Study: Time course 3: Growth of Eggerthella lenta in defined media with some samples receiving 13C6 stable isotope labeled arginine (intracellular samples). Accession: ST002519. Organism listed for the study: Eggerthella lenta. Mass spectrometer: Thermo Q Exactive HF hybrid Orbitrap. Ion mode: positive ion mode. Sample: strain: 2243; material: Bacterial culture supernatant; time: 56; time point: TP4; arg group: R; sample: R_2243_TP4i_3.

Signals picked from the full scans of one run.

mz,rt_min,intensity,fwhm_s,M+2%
101.079,10.66,1.4e5,108,-
271.917,10.66,9.5e4,20,-
110.009,10.66,5.5e4,20,-
200.075,10.67,4.5e4,10,-
220.170,10.67,4.2e4,20,-
215.081,10.68,9.3e4,10,-
214.119,10.69,1.2e5,8,-
90.055,10.73,5.3e5,3,-
214.147,10.73,3.9e5,23,-
70.065,10.73,2.2e5,4,-
196.181,10.73,1.7e5,8,-
215.105,10.73,1.3e5,17,-
196.153,10.73,7.3e4,13,-
198.196,10.73,7.1e4,8,-
214.070,10.74,4.5e5,7,-
214.112,10.74,2.3e5,10,-
231.130,10.74,8.5e4,10,-
323.888,10.74,4.5e4,36,-
195.123,10.74,4.4e4,18,-
214.123,10.75,1.4e5,10,-
198.181,10.76,1.6e5,17,-
119.086,10.76,8.2e4,35,-
159.027,10.77,6.7e4,4,-
90.055,10.78,4.5e5,3,-
214.064,10.81,1.6e5,14,-
60.045,10.82,4.9e5,2,-
86.060,10.82,2.9e5,14,-
214.972,10.82,2.3e5,9,-
140.997,10.82,7.9e4,7,-
196.118,10.82,5.5e4,5,-
88.076,10.84,2.2e5,5,-
231.111,10.84,1.6e5,5,-
214.211,10.85,5.6e4,20,-
137.071,10.85,4.5e4,9,-
60.045,10.87,4.2e5,4,-
214.138,10.87,8.8e4,3,-
584.859,10.87,5.4e4,6,-
214.109,10.88,3.9e5,10,-
86.060,10.88,2.8e5,5,-
61.040,10.88,2.3e5,25,-
196.181,10.88,1.6e5,8,-
214.204,10.88,7.0e4,7,-
196.184,10.88,6.6e4,9,-
196.187,10.88,4.8e4,8,-
90.055,10.89,5.6e5,6,-
198.177,10.89,2.9e5,21,-
215.081,10.89,1.2e5,12,-
216.073,10.89,6.1e4,11,-
213.972,10.89,5.0e4,3,-
100.077,10.89,4.3e4,14,-
95.049,10.90,6.0e5,17,-
70.065,10.90,2.7e5,10,-
97.969,10.91,3.2e5,38,-
74.060,10.91,2.5e5,17,-
215.105,10.91,1.2e5,5,-
231.130,10.91,7.0e4,8,-
159.027,10.91,6.1e4,11,-
214.057,10.92,1.1e5,24,-
64.016,10.92,7.8e4,70,-
214.034,10.93,3.7e5,11,-
214.130,10.93,8.8e4,14,-
214.046,10.93,7.9e4,14,-
88.076,10.95,1.9e5,3,-
70.065,10.96,2.4e5,5,-
74.060,10.96,2.3e5,3,-
106.050,10.96,4.5e4,16,-
214.116,11.00,1.8e5,6,-
158.036,11.00,5.0e4,3,-
214.312,11.00,4.8e4,13,-
60.045,11.01,4.4e5,3,-
214.060,11.01,1.9e5,7,-
214.124,11.01,1.4e5,7,-
95.049,11.02,6.1e5,5,-
84.960,11.02,6.0e5,18,-
88.076,11.02,2.1e5,7,-
196.179,11.02,1.7e5,5,-
196.180,11.02,1.4e5,8,-
214.119,11.02,1.3e5,12,-
197.168,11.02,8.0e4,5,-
200.074,11.02,6.8e4,46,-
213.974,11.02,6.5e4,26,-
159.026,11.02,5.4e4,3,-
195.123,11.02,4.5e4,3,-
70.065,11.03,2.5e5,3,-
74.060,11.03,2.2e5,5,-
215.104,11.03,1.3e5,19,-
198.196,11.03,6.0e4,12,-
214.207,11.03,5.5e4,7,-
132.104,11.03,5.4e4,5,-
215.150,11.03,4.7e4,14,-
60.045,11.05,4.4e5,2,-
95.049,11.06,6.0e5,2,-
113.964,11.07,2.7e5,28,-
215.076,11.07,5.7e4,5,-
195.122,11.07,5.1e4,9,-
98.512,11.07,4.6e4,8,-
562.846,11.07,4.3e4,8,-
61.040,11.08,2.1e5,13,-
214.064,11.08,1.7e5,16,-
197.168,11.08,8.4e4,7,-
